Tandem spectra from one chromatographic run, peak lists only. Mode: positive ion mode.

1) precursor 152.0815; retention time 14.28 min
m_z = [82.938,109.073,110.070,110.910,133.066,136.087,136.104,152.083]
height = [5.7,11.0,28.9,8.1,15.0,7.3,10.6,100.0]

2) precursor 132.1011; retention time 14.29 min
m_z = [86.094,109.022,110.014,111.018,115.961,118.051,121.965,132.100]
height = [77.9,11.2,9.9,12.2,5.8,5.8,4.4,100.0]

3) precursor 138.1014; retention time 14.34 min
m_z = [97.074,111.058,116.971,138.100]
height = [9.9,8.0,11.4,100.0]

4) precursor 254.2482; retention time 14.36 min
m_z = [148.088,177.163,186.127,212.213,212.242,235.139,236.242,239.168,249.013]
height = [79.5,97.4,48.7,30.8,43.6,28.2,64.1,100.0,51.3]

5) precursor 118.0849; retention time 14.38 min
m_z = [96.061,118.086]
height = [7.8,100.0]

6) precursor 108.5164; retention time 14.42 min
m_z = [108.086,108.944]
height = [100.0,56.7]

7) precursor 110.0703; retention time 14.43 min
m_z = [86.002,88.004,97.005,98.994,100.013,104.077,110.070]
height = [6.9,10.0,8.3,14.7,5.8,5.3,100.0]

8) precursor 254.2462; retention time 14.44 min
m_z = [83.011,97.101,111.119,119.960,147.075,183.093,184.085,188.022,194.157,194.195,212.238,213.021,213.237,214.137,215.075,231.009,247.969,254.248]
height = [9.0,9.4,11.6,9.0,7.3,11.2,10.3,6.9,9.9,8.6,12.4,8.6,5.6,4.7,11.6,8.6,6.9,100.0]

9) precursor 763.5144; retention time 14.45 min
m_z = [101.070,184.074,185.076,760.587,761.591,763.521]
height = [100.0,56.9,3.3,15.4,6.3,7.2]

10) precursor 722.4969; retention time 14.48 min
m_z = [327.076,383.141,439.202,440.207,495.268,496.270,551.330,552.337,607.392,608.392,663.454,664.457,665.462,685.435,686.438,722.508]
height = [3.5,8.8,14.3,4.0,19.4,4.3,16.6,4.4,16.5,8.9,45.8,18.0,5.1,100.0,26.7,5.0]

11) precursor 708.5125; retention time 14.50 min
m_z = [184.072,383.138,439.201,440.203,495.267,496.267,497.274,551.262,551.332,552.335,553.329,565.550,607.393,608.399,663.382,663.454,664.466,665.468,705.478,706.159,706.484,708.513]
height = [10.2,12.4,22.8,8.4,55.9,16.7,6.7,5.1,40.1,22.6,4.2,4.5,56.2,13.7,6.8,76.3,33.2,6.3,4.6,5.4,9.9,100.0]

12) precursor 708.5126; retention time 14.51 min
m_z = [184.072,249.912,251.045,327.075,383.140,384.151,439.201,440.205,495.266,496.268,551.325,552.334,607.393,608.388,609.411,663.379,663.455,664.462,665.452,706.497,706.576,708.513]
height = [10.3,3.5,4.8,4.5,18.2,5.5,32.6,17.1,57.3,16.6,50.3,16.5,46.1,10.3,4.2,3.5,64.3,35.3,7.7,4.4,3.4,100.0]

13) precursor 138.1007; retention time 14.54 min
m_z = [95.061,96.056,121.036,122.082,138.103]
height = [10.8,6.8,5.2,8.3,100.0]

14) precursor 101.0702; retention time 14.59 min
m_z = [89.002,98.008,101.070]
height = [9.6,3.4,100.0]

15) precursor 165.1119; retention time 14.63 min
m_z = [81.043,83.059,107.061,108.056,119.025,123.084,124.089,125.081,126.086,137.089,138.083,147.099,148.090,149.064,149.084,149.104,163.095,165.110]
height = [5.2,10.1,12.3,4.9,6.6,7.9,23.0,28.5,6.8,4.9,6.6,6.3,30.7,6.3,16.4,11.5,5.2,100.0]

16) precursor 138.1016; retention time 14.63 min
m_z = [96.054,97.075,98.091,119.951,122.080,138.100]
height = [4.2,3.6,4.6,4.8,4.0,100.0]

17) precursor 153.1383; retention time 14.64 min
m_z = [84.054,109.075,111.063,115.965,124.098,126.105,134.094,135.064,135.085,136.048,136.072,136.088,153.137]
height = [3.3,2.9,6.5,2.9,6.0,3.8,4.0,5.6,6.2,5.8,2.9,4.9,100.0]

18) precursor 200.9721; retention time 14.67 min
m_z = [114.956,133.961,138.969,143.935,147.094,155.956,156.985,159.943,159.968,171.973,174.955,177.935,177.957,178.952,182.881,182.961,186.874,192.990,195.968,200.973]
height = [9.4,14.6,10.1,14.6,9.7,9.4,14.6,7.9,9.7,8.2,4.9,11.6,30.0,6.4,7.9,5.2,5.6,8.2,6.4,100.0]

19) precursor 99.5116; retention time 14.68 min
m_z = [78.936,79.000,87.004,88.003,88.025,89.001,92.949,96.008,97.009,98.006]
height = [3.9,6.1,18.3,35.4,4.8,11.6,6.6,19.4,100.0,29.8]

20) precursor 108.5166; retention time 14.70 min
m_z = [82.995,86.005,87.004,95.009,96.008,97.009,98.014,99.945,104.018,105.013,106.012]
height = [3.5,11.7,93.7,4.1,100.0,5.9,5.0,4.0,4.2,9.8,5.4]

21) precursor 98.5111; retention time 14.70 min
m_z = [77.999,79.991,82.997,86.006,87.003,88.004,89.939,90.946,95.009,96.008,97.008]
height = [4.5,5.2,8.0,4.7,100.0,27.8,3.2,5.7,7.1,95.0,91.6]

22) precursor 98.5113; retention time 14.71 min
m_z = [87.003,88.005,90.945,96.008,97.009]
height = [100.0,3.9,3.2,90.8,36.8]

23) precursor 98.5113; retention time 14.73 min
m_z = [78.000,86.005,87.003,90.947,95.010,96.008,97.008]
height = [13.9,4.8,76.5,3.1,5.5,100.0,6.6]

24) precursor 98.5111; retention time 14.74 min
m_z = [77.998,87.004,88.005,90.945,95.012,96.008,97.010]
height = [10.7,87.8,4.5,3.3,8.4,100.0,9.0]

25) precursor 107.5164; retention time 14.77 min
m_z = [86.007,87.004,95.012,96.009,97.026,97.955,99.947]
height = [100.0,10.5,35.0,27.5,14.0,10.5,11.0]

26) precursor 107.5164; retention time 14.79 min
m_z = [86.004,87.001,90.903,95.010,96.008,97.955,104.035,105.012]
height = [42.1,17.0,12.6,100.0,41.5,31.4,20.1,18.9]

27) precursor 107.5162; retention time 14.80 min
m_z = [86.008,86.999,90.893,93.014,95.011,96.009,97.003,99.011,104.014,104.037]
height = [100.0,24.4,13.4,23.6,18.9,32.3,14.2,25.2,11.0,13.4]

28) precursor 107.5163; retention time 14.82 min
m_z = [77.001,77.998,86.007,86.108,95.011,97.951,104.020,105.068]
height = [22.9,44.3,65.7,54.3,100.0,31.4,40.0,34.3]

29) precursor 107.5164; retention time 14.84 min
m_z = [74.948,86.005,87.006,88.944,90.945,95.010,96.023,99.012,104.012]
height = [23.3,100.0,22.5,29.2,20.8,20.0,28.3,48.3,29.2]

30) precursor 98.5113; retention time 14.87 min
m_z = [78.000,87.003,88.002,90.948,95.011,96.008,97.008]
height = [8.4,70.1,3.3,8.7,10.7,100.0,3.1]

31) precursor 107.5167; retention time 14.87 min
m_z = [86.004,94.991,95.010]
height = [97.4,40.3,100.0]

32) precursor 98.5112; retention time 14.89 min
m_z = [77.998,87.003,88.005,90.943,95.009,96.009]
height = [13.1,62.5,4.0,7.2,3.9,100.0]

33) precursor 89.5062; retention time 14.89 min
m_z = [78.000,86.004,87.004]
height = [4.5,5.3,100.0]

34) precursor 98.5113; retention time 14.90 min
m_z = [77.997,87.003,88.002,95.011,96.009,97.006]
height = [6.1,100.0,3.1,7.8,98.5,6.9]

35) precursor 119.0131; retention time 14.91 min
m_z = [76.932,84.956,84.992,91.043,97.023,103.011,105.010,106.027,107.014,108.027,112.954,113.961,119.010]
height = [35.3,45.1,60.8,49.0,45.1,100.0,23.5,76.5,66.7,90.3,49.0,84.3,31.4]

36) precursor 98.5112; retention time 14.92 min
m_z = [77.999,86.005,87.004,90.931,95.980,96.009,97.011]
height = [10.8,9.2,93.7,4.2,3.6,100.0,7.1]

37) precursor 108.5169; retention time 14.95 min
m_z = [81.938,86.006,86.868,87.002,88.005,90.946,94.013,95.012,96.008,97.008,99.949,101.950,106.012]
height = [4.4,17.7,4.6,100.0,5.2,9.5,6.0,6.7,45.0,12.5,47.6,5.8,5.8]

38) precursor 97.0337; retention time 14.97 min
m_z = [77.998,86.005,87.003,88.952,90.947,91.941,92.946,95.011]
height = [19.7,13.2,100.0,5.9,16.6,4.3,8.7,8.1]

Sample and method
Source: Homo sapiens
Acquired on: maXis
This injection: blank or medium control
Sample: material: sputum; method: Bruker maXis Impact II, C18 reversed-phase LC-MS/MS; extract: ethyl acetate and methanol; clinical group: cystic fibrosis
Project: Longitudinal CF Sputum Samples
